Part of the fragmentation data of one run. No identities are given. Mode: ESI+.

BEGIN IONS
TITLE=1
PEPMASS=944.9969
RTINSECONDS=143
186.0193 69
256.8263 60
322.2499 84
582.8142 67
592.9799 100
598.7590 61
640.3216 57
702.8563 75
729.3524 76
750.6691 66
768.5903 84
812.7052 91
831.7034 57
832.0187 66
835.2328 61
859.9620 60
890.1155 58
944.9887 91
END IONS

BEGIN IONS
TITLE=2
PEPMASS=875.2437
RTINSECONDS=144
147.0769 19
216.0914 8
227.0960 17
227.1259 8
244.1277 100
245.1298 8
273.1208 9
331.1632 19
332.1674 9
518.2410 9
565.9585 10
590.7404 8
658.2379 8
704.4857 9
719.7795 8
759.0856 8
838.3784 10
873.0696 11
END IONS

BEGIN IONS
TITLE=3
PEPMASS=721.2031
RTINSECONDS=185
158.1793 8
213.0700 13
294.1248 11
312.0891 8
329.7259 9
359.0405 8
372.0986 100
372.1853 11
373.1013 37
374.1059 8
394.0803 16
435.7063 9
447.1418 10
544.0414 9
572.9883 8
605.1280 8
633.3028 9
684.0576 10
END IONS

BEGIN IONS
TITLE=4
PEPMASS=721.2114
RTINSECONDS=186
141.8409 7
158.0994 6
173.0652 7
182.0231 14
191.0772 7
213.0619 19
214.0651 10
284.1403 7
294.1188 19
295.1161 8
298.0791 8
372.0997 100
373.1010 38
374.1067 11
375.1011 8
524.0042 6
590.2426 6
690.3271 6
END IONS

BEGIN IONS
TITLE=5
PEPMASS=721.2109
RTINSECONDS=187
115.0813 9
182.0261 7
197.9947 7
200.0335 6
213.0643 12
269.1204 8
287.0731 7
295.1195 6
372.0995 100
373.1008 40
373.1382 7
374.0955 10
418.0625 6
434.9848 8
485.0916 7
506.8410 8
545.0715 8
630.4947 6
END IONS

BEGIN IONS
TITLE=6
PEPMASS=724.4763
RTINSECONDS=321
259.1080 6
260.9557 8
310.2694 12
310.3323 5
329.8778 6
354.8156 6
366.8538 7
437.1947 100
437.2459 6
438.1968 26
439.2028 9
440.1997 6
501.7076 6
548.2369 6
557.0789 6
576.8784 6
586.7464 7
605.0698 6
END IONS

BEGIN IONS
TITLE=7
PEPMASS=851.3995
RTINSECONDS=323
207.0587 11
231.9388 13
232.9936 9
246.9172 10
258.8183 13
334.1814 16
365.1046 11
436.1220 9
437.1924 100
438.1955 47
475.4815 12
543.8429 11
577.2178 9
579.9385 10
627.8427 12
678.1857 10
767.2851 10
808.0074 11
END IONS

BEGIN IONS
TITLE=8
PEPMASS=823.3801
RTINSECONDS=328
185.1606 6
231.0552 7
239.2276 6
339.1597 5
398.0534 5
409.1785 10
411.1647 6
436.1462 6
437.1948 100
438.1979 38
439.2023 11
441.9778 5
451.0723 5
455.2220 6
645.7751 6
649.0832 5
705.0178 5
708.1725 5
END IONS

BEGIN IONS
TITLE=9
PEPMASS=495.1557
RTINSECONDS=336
93.0683 13
108.0979 11
121.1058 9
135.0790 12
176.0673 11
181.0613 9
184.9742 14
219.9277 9
225.2305 9
275.2440 9
297.7229 10
303.1226 10
308.7725 9
320.2511 11
381.2519 10
437.1957 100
438.2017 33
492.2699 9
END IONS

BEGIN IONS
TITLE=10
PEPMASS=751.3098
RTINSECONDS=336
115.9595 4
217.0978 5
283.0557 4
295.1183 4
303.1135 5
321.1019 5
337.1035 12
338.1085 6
338.1558 5
401.4443 5
429.8550 4
435.8230 4
437.1935 100
438.1966 10
439.2022 9
454.1732 6
517.6755 4
547.0927 4
END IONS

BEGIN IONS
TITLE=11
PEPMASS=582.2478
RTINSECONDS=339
147.0539 11
151.0975 9
164.1222 8
166.0941 9
168.1088 9
215.1310 11
239.1387 9
258.0671 8
260.8176 8
270.0609 8
303.1331 8
304.1752 8
332.9069 9
437.1945 100
438.1961 37
438.2518 11
439.2066 9
499.6970 8
END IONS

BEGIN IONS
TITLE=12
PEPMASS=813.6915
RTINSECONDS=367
119.0842 9
184.0727 100
185.0784 8
186.0735 9
254.0526 9
295.1422 8
366.1433 11
397.2016 11
412.8923 10
437.1978 15
480.8324 8
483.0537 10
487.1124 10
524.8420 11
551.8550 9
555.1147 8
610.2103 8
730.8671 10
END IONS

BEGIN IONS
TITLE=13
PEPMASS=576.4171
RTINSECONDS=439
128.9487 20
140.8980 22
197.1038 17
208.8822 25
236.9583 22
254.8521 20
260.1699 22
284.9757 20
328.2267 18
335.9174 17
385.0151 27
399.1856 21
428.0399 18
439.8668 17
454.3134 19
529.7728 17
572.4474 20
576.4170 100
END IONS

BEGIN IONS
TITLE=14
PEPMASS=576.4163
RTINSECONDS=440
91.0523 22
135.0119 31
147.0104 21
161.1282 33
162.0126 25
163.0517 37
190.0152 24
277.1666 26
288.9759 34
305.8936 21
315.1803 27
315.9996 21
340.9929 23
349.2654 26
362.7870 22
377.9787 21
573.2170 24
576.4211 100
END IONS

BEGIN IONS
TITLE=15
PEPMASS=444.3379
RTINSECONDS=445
132.9846 10
135.0034 13
151.0193 13
248.0867 11
270.9076 11
280.1134 8
282.2735 11
312.1771 11
319.1881 9
327.0136 11
328.0713 13
336.1719 12
392.8947 9
414.4691 15
438.1874 12
438.2957 11
441.8111 10
444.3391 100
END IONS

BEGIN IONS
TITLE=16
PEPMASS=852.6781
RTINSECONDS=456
125.9597 12
162.0469 11
184.0102 13
184.0713 100
185.0742 11
214.8218 10
243.0526 13
270.0216 13
274.9735 12
399.3439 11
443.0614 10
447.9875 10
534.9366 10
573.0170 11
605.5737 10
613.9825 10
807.9843 20
808.0252 11
END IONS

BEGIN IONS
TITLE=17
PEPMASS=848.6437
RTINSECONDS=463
82.9500 14
135.0003 15
182.1326 14
184.0716 100
205.0694 15
207.9891 13
231.1066 13
257.1161 12
343.2505 17
351.1626 15
408.9991 14
460.0420 13
545.3173 15
660.6310 12
789.6354 14
807.9888 17
835.6458 14
836.6920 18
END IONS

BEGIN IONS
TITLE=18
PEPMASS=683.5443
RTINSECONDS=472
174.8351 7
175.0008 6
179.0235 7
234.0295 7
237.9139 6
310.1261 5
315.1843 6
347.1588 7
351.1185 7
353.2659 100
353.3272 7
354.2662 35
355.1643 5
355.2680 10
356.0040 6
397.8916 6
548.0095 8
603.3407 6
END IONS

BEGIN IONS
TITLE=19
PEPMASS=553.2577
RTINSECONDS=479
160.9743 9
162.9958 10
176.0408 9
180.0167 11
258.0861 10
268.8468 12
358.1860 10
405.3608 10
419.1955 11
420.1807 11
421.1922 9
422.1901 9
500.3190 10
503.3428 11
519.3229 9
550.6374 9
551.6226 9
553.2543 100
END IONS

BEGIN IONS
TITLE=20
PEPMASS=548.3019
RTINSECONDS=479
75.1030 9
104.0625 11
107.0851 10
111.0452 11
114.0705 10
116.0879 10
119.0842 100
120.0896 9
133.0644 20
171.1067 18
184.9741 10
206.8897 9
263.1271 41
264.1348 14
279.1227 10
397.1986 10
531.2827 9
546.4117 12
END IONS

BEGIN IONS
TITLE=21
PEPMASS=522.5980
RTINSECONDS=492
134.0182 14
134.9989 12
176.0619 10
186.1032 15
192.1228 18
205.0467 10
205.1463 12
265.1373 12
268.1334 14
290.9087 8
327.0243 14
401.9699 12
423.3223 9
440.3997 9
493.5389 12
504.7844 9
520.2610 12
522.5989 100
END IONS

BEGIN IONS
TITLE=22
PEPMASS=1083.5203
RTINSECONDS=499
119.0865 14
381.1086 13
397.1981 12
398.2011 12
430.9154 13
518.8482 12
532.2968 12
534.2800 11
543.5049 11
553.2598 100
553.3370 21
554.2568 44
555.2668 14
770.2841 13
796.6053 12
849.6583 12
970.4590 17
1018.7981 17
END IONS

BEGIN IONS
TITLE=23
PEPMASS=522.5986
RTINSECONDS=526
135.0052 8
162.0508 5
162.0711 9
196.9922 6
208.8937 5
212.1154 7
238.1133 7
242.2942 8
254.1068 6
256.2631 5
270.9734 9
317.1320 6
349.1880 6
368.1538 6
396.2241 7
504.4772 7
520.5817 6
522.5959 100
END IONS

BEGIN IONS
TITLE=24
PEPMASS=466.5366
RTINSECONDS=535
104.0078 11
135.0006 16
162.9937 12
167.0360 14
174.9957 10
177.1164 13
184.8882 10
184.9745 9
205.0956 10
225.0877 10
243.2842 10
254.0531 9
290.1538 9
345.1435 12
347.2444 9
407.1609 10
409.2012 9
466.5375 100
END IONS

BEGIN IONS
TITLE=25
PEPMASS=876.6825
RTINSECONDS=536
83.9872 12
86.1045 16
135.0006 15
148.0321 13
184.0731 100
184.1089 17
185.0733 12
281.8401 13
311.2933 15
371.9361 13
471.1012 14
573.3279 15
623.8898 14
627.5646 15
719.9355 13
816.5731 14
874.6948 13
876.6701 27
END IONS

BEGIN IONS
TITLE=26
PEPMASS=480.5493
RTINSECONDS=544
90.9735 8
112.0792 10
143.9819 9
176.0582 9
178.9699 10
184.8874 9
212.9582 9
213.0249 9
216.9247 12
240.8538 10
242.8416 9
256.3070 12
257.8943 10
338.1610 9
427.2782 9
436.2043 10
464.5084 14
480.5495 100
END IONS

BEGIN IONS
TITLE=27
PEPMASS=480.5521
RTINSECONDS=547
89.0584 6
90.9745 7
109.1005 6
133.0809 10
137.1313 8
176.0597 9
181.0853 7
184.8867 21
185.8891 8
211.0567 6
248.0335 8
256.1386 7
300.8041 6
337.1020 8
337.1275 7
407.2684 6
427.7801 6
480.5498 100
END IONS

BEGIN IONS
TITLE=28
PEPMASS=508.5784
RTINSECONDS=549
55.0531 17
116.1051 27
138.9040 18
151.0023 14
168.0393 20
172.0364 16
184.8889 16
243.8468 18
244.8456 18
256.2660 24
284.3181 17
286.8141 16
337.1132 18
371.1604 14
401.9583 20
429.3318 16
479.7216 17
508.5767 100
END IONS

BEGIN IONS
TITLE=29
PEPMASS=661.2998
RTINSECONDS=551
68.0176 15
124.0794 14
177.0890 14
178.0970 13
193.0389 15
227.1350 15
228.9603 13
271.2089 19
325.9686 14
453.1367 12
461.5064 14
481.2600 13
509.1818 13
510.2038 13
643.2964 100
644.3040 56
645.2991 16
659.2707 20
END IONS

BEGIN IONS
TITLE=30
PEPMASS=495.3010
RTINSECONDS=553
106.9848 8
161.1031 7
162.0507 9
163.0011 7
177.0659 7
184.8890 12
184.9139 9
198.8575 7
242.8471 10
270.3127 8
329.2466 9
353.1852 7
379.1860 9
443.6604 6
475.3126 7
484.5845 7
490.2901 6
495.3032 100
END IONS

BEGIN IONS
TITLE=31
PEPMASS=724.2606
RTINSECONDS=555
100.0844 16
101.1053 16
102.0670 14
184.0755 14
245.1156 15
254.1295 16
271.2063 17
290.1339 16
337.1076 23
346.7708 20
359.1964 18
419.9318 14
495.3089 18
681.4528 18
683.2335 100
684.2354 55
685.2372 45
686.2504 20
END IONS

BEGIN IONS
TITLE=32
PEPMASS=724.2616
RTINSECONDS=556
101.0743 13
128.9561 16
135.0040 15
146.9819 16
184.0769 12
260.8600 16
262.8609 12
265.2481 12
317.8975 12
317.9719 14
337.1015 16
400.3267 14
438.3051 13
667.1895 13
683.2349 100
684.2390 25
685.2374 35
685.2955 11
END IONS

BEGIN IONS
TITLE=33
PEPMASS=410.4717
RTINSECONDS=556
147.0085 12
182.8906 11
184.0700 11
187.1086 12
187.8871 10
204.1175 13
211.0399 12
213.0866 10
216.9167 12
219.8486 9
223.0791 14
265.1024 12
271.1701 9
280.7400 13
308.6754 10
309.2065 9
367.1594 12
410.4743 100
END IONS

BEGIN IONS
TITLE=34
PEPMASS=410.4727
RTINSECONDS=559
109.0985 10
132.9870 7
156.1385 6
176.0674 4
184.8851 8
186.2211 5
186.9016 5
187.2225 4
206.8843 6
207.9522 5
214.2480 5
216.9369 6
267.1386 6
293.1206 5
356.8672 6
371.1693 6
381.0813 5
410.4717 100
END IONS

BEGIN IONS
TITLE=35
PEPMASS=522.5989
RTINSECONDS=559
90.9765 7
119.9993 6
200.9881 8
230.1017 8
233.0270 8
252.8691 6
270.3233 7
273.1045 8
278.1076 7
293.2295 6
309.9125 7
329.9106 7
454.8556 6
506.5374 6
519.2646 7
519.2963 7
520.5837 8
522.5987 100
END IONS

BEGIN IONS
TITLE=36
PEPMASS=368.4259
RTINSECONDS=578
82.9484 9
87.9776 6
90.9804 6
125.0735 7
134.0208 7
149.0788 7
163.0013 7
163.0216 10
165.0176 6
184.8853 16
188.0914 7
204.1174 8
213.1126 9
272.0972 6
272.1562 7
283.1365 6
313.1873 6
368.4262 100
END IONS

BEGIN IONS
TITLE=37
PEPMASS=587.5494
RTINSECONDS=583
82.9503 11
109.0738 12
158.0224 12
158.9645 12
184.8923 10
195.9670 11
199.1299 10
227.0516 10
233.0523 11
235.9498 10
243.8380 10
250.9450 11
279.1667 10
293.9045 10
294.8903 10
357.8675 10
371.2313 10
587.5486 100
END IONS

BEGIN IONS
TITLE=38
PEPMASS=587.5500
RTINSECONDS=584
122.9881 12
128.9583 12
134.0876 13
135.0007 11
158.9610 12
162.9962 15
184.8885 14
190.0266 16
216.9196 11
226.9466 14
253.8757 17
255.2396 13
259.2060 13
280.8398 11
323.9479 12
344.8112 11
388.1696 12
587.5529 100
END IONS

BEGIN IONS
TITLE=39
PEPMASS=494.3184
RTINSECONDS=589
82.0275 28
104.0038 22
104.0180 21
162.9934 21
168.0367 20
184.8895 44
227.9476 22
233.0248 31
253.8658 20
282.0699 21
309.1022 33
357.0022 19
365.1681 100
366.1695 50
375.1899 21
412.0930 20
421.2355 27
436.0099 23
END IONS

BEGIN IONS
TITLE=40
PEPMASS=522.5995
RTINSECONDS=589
90.9824 4
104.0134 6
120.9661 4
122.9352 4
140.9100 4
145.8442 5
147.0133 4
161.0353 5
200.2029 5
206.8875 5
226.9486 8
253.0466 5
258.9499 7
268.8541 4
270.3127 7
271.3272 5
480.5194 6
522.5992 100
END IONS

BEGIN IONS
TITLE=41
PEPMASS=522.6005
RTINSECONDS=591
104.0041 6
168.0372 7
174.0531 5
200.8618 5
220.0315 6
226.9489 6
245.8445 6
252.8698 5
253.8760 6
254.2753 7
255.0557 8
270.3087 10
325.2269 5
381.3281 7
419.4838 6
423.1644 6
441.2361 7
522.6008 100
END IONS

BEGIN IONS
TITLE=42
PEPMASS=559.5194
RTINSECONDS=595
82.9467 10
85.1004 12
158.9608 19
159.9599 10
176.0616 9
190.0163 12
200.9490 11
206.8875 17
216.9285 12
234.0208 12
253.8759 11
255.8848 12
275.1259 11
282.2709 9
342.7657 10
365.9757 9
426.9717 10
559.5222 100
END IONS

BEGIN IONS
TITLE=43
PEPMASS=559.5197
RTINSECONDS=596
117.0926 6
139.9604 7
147.0131 7
184.8842 8
200.9008 7
202.8695 10
218.9266 7
221.0348 8
226.9463 11
282.2805 7
284.8380 8
304.9491 8
358.1151 7
454.7285 7
511.4440 7
521.6503 8
541.4351 7
559.5190 100
END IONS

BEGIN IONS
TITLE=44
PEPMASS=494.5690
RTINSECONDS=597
89.0607 12
95.0096 13
105.0730 10
121.0665 11
158.9655 16
160.0502 12
162.0482 10
179.0820 10
184.8914 9
210.9559 10
220.9136 10
222.2275 10
242.8483 11
243.8517 14
307.1122 11
366.2300 12
483.6923 10
494.5674 100
END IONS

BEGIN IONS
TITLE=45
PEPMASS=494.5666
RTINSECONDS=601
90.9728 9
97.0608 7
112.9440 8
139.0798 7
147.0179 9
184.8878 9
202.1029 8
216.9194 9
228.2270 7
243.2791 7
252.0795 7
286.9321 9
292.0394 10
363.1714 10
366.1653 8
456.4427 8
492.5553 10
494.5685 100
END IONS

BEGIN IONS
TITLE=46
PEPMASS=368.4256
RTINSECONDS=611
90.9785 8
107.0486 9
134.0206 9
152.0964 8
176.0334 10
176.0712 10
183.1891 6
195.9669 10
199.1803 9
230.0900 8
237.1207 12
242.9199 7
246.7771 11
254.1419 7
255.1189 10
324.3300 8
327.3380 12
368.4259 100
END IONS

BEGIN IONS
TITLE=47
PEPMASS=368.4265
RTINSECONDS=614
80.9475 6
82.9449 7
104.0122 7
140.0665 10
150.0709 14
151.9813 6
176.0651 8
182.9659 9
185.8865 7
223.1564 10
246.1562 12
262.8642 9
313.1681 9
324.3168 8
326.1523 7
331.2631 8
366.3866 7
368.4244 100
END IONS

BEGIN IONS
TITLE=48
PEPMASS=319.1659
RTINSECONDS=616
80.9495 11
109.0998 10
142.8183 11
184.8902 12
186.0739 15
195.9724 11
213.1123 25
221.0793 10
236.1067 22
237.1131 19
238.1124 22
249.1059 17
253.2394 11
261.1810 10
262.1113 14
278.1415 10
316.3256 11
319.1676 100
END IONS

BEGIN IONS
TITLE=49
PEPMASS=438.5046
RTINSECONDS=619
88.9836 14
99.0906 8
104.0121 8
146.0147 9
148.0031 8
152.0082 9
158.9658 9
162.9988 10
176.0620 9
184.8908 9
212.9850 11
232.0936 9
255.0586 10
270.3130 11
315.1670 8
327.1762 8
371.1583 10
438.5035 100
END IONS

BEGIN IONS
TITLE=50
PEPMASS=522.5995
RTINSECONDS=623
90.9746 7
122.9835 8
134.9993 7
162.9985 7
176.1175 8
186.9097 7
197.1288 9
206.8986 9
216.9219 11
230.9891 8
234.0751 7
255.9288 7
270.3117 13
293.0899 7
354.9694 8
387.2179 8
418.8844 7
522.5975 100
END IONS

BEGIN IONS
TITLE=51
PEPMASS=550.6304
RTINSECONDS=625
117.9891 11
133.0833 10
133.9815 10
147.0130 10
175.0349 11
176.0621 10
210.8778 10
226.9524 13
254.8233 10
279.9539 10
282.3019 14
300.9009 11
302.8766 10
335.9754 11
368.0201 10
446.8273 11
547.3827 15
550.6292 100
END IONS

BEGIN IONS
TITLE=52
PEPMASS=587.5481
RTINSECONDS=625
90.9743 7
158.9652 6
184.0313 5
186.9906 6
206.2064 5
216.9174 7
226.9507 10
233.9101 6
277.9674 5
285.9821 6
290.9453 5
314.9184 6
335.1731 5
342.2193 5
369.1638 6
397.9258 7
430.3052 6
587.5478 100
END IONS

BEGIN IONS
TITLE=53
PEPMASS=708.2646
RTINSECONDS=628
80.9508 10
134.9996 11
216.9210 31
256.8263 10
333.0809 9
337.1020 9
342.7684 13
382.7826 9
605.5589 11
613.1749 11
651.1984 16
667.2380 100
668.2449 40
669.2296 51
670.2374 14
671.2214 11
685.2467 23
687.2366 12
END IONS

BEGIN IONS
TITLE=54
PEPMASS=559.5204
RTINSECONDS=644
104.0060 13
128.9492 15
150.9365 19
162.0509 11
183.0195 12
184.9015 13
190.0275 12
198.8577 14
216.9210 17
218.9242 12
267.0966 12
295.9390 13
296.8904 14
315.8908 11
347.1962 14
354.9136 13
557.3286 11
559.5201 100
END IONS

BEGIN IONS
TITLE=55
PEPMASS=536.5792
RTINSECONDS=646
158.0170 15
176.0667 18
184.8881 13
204.9814 14
216.9192 18
218.9235 14
258.8214 15
281.2959 20
282.2776 100
283.2823 35
284.2950 14
284.3247 18
299.3004 35
326.9634 14
477.0301 14
514.7533 14
520.5425 26
536.5811 93
END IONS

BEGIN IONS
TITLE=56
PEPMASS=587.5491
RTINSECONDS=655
68.0191 17
80.9490 15
140.9025 14
162.0480 13
191.0167 16
198.0255 13
200.9484 14
216.9170 31
254.8230 22
256.0685 14
282.2133 13
295.8994 13
312.8236 14
333.1026 14
431.2861 15
512.9279 15
576.7492 13
587.5494 100
END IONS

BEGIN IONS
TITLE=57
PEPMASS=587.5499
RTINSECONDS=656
109.0918 10
158.9585 12
163.0004 11
187.1074 12
190.0091 12
204.9152 12
208.8898 10
216.9233 19
245.9051 10
246.0673 11
247.1037 11
248.9257 10
279.9627 16
283.9617 11
285.0951 11
300.9651 10
350.9120 13
587.5473 100
END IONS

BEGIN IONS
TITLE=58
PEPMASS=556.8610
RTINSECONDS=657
80.9488 74
110.0698 60
112.0600 92
128.1124 60
134.0131 60
144.0746 64
196.8685 75
216.9202 98
218.9248 60
226.9524 100
242.8379 63
254.0422 62
297.2760 61
303.0518 66
320.9226 61
332.2893 64
418.9803 70
439.1936 62
END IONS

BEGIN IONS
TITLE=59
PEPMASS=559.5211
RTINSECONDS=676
132.9895 8
138.9089 8
158.9616 19
173.1310 10
193.0806 9
216.9225 12
218.9164 10
226.9492 8
230.9925 11
244.8416 10
286.9998 8
289.9034 10
303.2370 8
310.8340 10
503.7456 8
521.1561 10
540.7282 9
559.5176 100
END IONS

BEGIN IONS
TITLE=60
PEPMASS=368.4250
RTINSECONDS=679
83.0643 15
102.0669 12
134.0184 11
163.0012 12
166.1584 14
167.0539 16
176.0623 16
187.0839 11
200.9290 10
213.1134 11
216.9136 12
228.1130 8
242.1488 11
297.0993 8
306.0751 9
324.3271 18
366.0552 8
368.4240 100
END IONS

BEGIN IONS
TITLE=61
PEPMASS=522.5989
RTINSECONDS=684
87.9754 2
90.9765 6
90.9991 3
104.0128 3
158.9610 5
198.9972 3
216.9208 4
264.2250 2
266.0798 2
284.2974 2
300.8037 2
353.8010 2
381.3251 3
385.3065 2
459.3129 2
465.8459 2
520.8638 2
522.5988 100
END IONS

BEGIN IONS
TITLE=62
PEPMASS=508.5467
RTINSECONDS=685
138.9037 12
172.0048 13
228.2324 11
242.8429 13
250.9250 11
255.9298 13
256.2614 13
257.2657 11
280.9054 12
282.2798 12
284.3008 14
287.1671 11
300.8830 12
335.3519 12
362.1887 16
490.5355 12
506.5246 11
508.5450 100
END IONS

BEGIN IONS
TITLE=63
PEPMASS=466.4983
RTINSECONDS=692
102.0908 10
104.0079 14
133.0832 11
147.0164 9
184.0101 14
206.8909 11
223.1022 10
229.2278 9
235.0888 11
249.9658 11
256.2578 10
256.2945 11
270.3058 10
275.1086 9
286.2956 10
299.3233 12
464.5243 9
466.4974 100
END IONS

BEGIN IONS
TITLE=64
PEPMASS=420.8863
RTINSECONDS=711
88.0744 21
90.9760 25
98.9163 25
102.9563 20
132.9938 20
133.0883 27
146.9815 33
150.0607 23
158.9616 63
162.9755 24
172.1119 20
216.9238 100
226.9482 23
264.9269 26
295.0840 22
305.1536 22
419.3072 22
419.3439 24
END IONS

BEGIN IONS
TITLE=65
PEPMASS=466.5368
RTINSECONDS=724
85.1038 4
104.0061 3
107.9680 3
135.0192 4
147.0181 3
160.0429 4
162.0460 3
176.0642 3
177.1615 4
242.2810 7
252.9771 3
268.2994 3
270.3066 5
271.3207 3
437.1656 3
440.7224 3
459.9541 3
466.5368 100
END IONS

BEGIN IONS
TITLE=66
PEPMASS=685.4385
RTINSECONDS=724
124.0818 7
163.0014 5
176.0625 5
190.0596 4
203.8705 4
208.8939 7
216.9208 8
218.9152 7
234.9328 4
253.8854 4
270.0223 5
298.0168 4
298.9986 5
352.7973 4
352.9029 5
440.2051 5
665.4696 6
685.4373 100
END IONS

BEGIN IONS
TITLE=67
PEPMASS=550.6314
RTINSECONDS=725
89.0587 16
148.9406 14
162.9905 18
188.0315 14
190.0213 25
210.8783 14
216.9185 19
218.9214 23
275.9740 14
288.9464 14
344.8722 14
358.9739 16
494.0485 15
508.5471 26
520.5847 14
534.5645 19
547.5250 20
550.6339 100
END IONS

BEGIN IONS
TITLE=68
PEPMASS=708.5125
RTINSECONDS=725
163.0494 11
197.0563 15
216.9227 22
230.9832 12
250.8721 11
303.9987 11
314.8491 12
384.2001 14
495.2701 34
496.2724 33
551.3314 69
552.3337 14
553.3289 16
607.3970 100
607.4651 12
608.3999 53
609.4100 11
663.4548 59
END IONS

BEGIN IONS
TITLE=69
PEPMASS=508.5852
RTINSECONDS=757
135.0056 7
160.0005 7
167.0082 7
176.0602 7
184.8831 7
201.0029 9
247.1651 9
249.0940 8
256.2639 14
307.9326 8
318.2279 10
332.8648 8
334.2954 8
450.0284 7
485.3525 10
496.3233 9
506.5617 14
508.5838 100
END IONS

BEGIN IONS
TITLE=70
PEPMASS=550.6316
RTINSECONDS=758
64.9451 10
120.9882 10
148.9361 13
152.0061 12
158.9647 11
201.0452 10
208.8857 9
217.0900 9
222.0890 9
226.9461 14
228.1197 13
243.9502 9
296.3341 10
298.9156 9
313.0081 9
345.3126 10
516.3986 9
550.6291 100
END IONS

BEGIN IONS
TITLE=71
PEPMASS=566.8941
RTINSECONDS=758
80.9477 27
90.9789 24
107.9641 12
158.9672 32
188.0810 16
190.0189 12
191.9227 12
195.9702 12
200.8620 12
226.9511 100
254.2820 13
309.3365 19
310.3023 12
342.9283 12
353.9341 14
419.8020 13
487.3077 13
523.5662 14
END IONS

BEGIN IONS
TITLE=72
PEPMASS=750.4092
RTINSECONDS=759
184.0706 38
185.0804 8
216.1302 8
216.9239 38
226.9491 21
311.9221 8
352.8989 10
420.8778 8
480.8561 8
540.6045 8
628.6122 8
634.8228 8
647.9880 8
709.3814 100
710.3871 22
711.3848 36
712.3835 18
713.3905 13
END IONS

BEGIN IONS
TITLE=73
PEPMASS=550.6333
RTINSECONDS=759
80.9476 12
107.9619 13
148.0881 12
158.9630 11
208.8885 12
216.9182 16
216.9464 12
225.1120 19
244.8607 14
274.8824 11
276.8800 12
278.9081 11
297.2817 16
300.8065 13
375.0411 13
400.7451 12
417.1991 11
550.6328 100
END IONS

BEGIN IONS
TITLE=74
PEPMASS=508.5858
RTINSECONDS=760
80.9530 14
90.9787 13
133.9843 13
135.0009 13
147.0137 17
184.8910 27
197.0904 15
216.9244 14
223.0082 13
233.0247 14
256.2892 13
299.3006 13
308.3163 16
320.1492 14
324.0309 14
336.8006 13
378.0423 13
508.5848 100
END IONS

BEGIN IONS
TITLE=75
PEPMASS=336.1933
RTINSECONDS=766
107.0612 56
124.0867 34
131.0623 17
147.0927 21
172.0870 29
192.1175 12
213.1148 32
214.0988 17
230.1391 39
254.1372 30
255.1286 15
256.1261 13
278.1354 21
279.1295 15
296.1509 100
297.1547 17
319.1652 20
336.1941 62
END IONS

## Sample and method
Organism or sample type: Homo sapiens
Acquired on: maXis
Preparation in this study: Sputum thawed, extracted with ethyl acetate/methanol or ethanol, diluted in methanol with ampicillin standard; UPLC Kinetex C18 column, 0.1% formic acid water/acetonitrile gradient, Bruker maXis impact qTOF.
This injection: material: mouth rinse; method: C18 reversed-phase, positive ESI, maXis qTOF
Title: Cross Sectional CF Sputum Samples
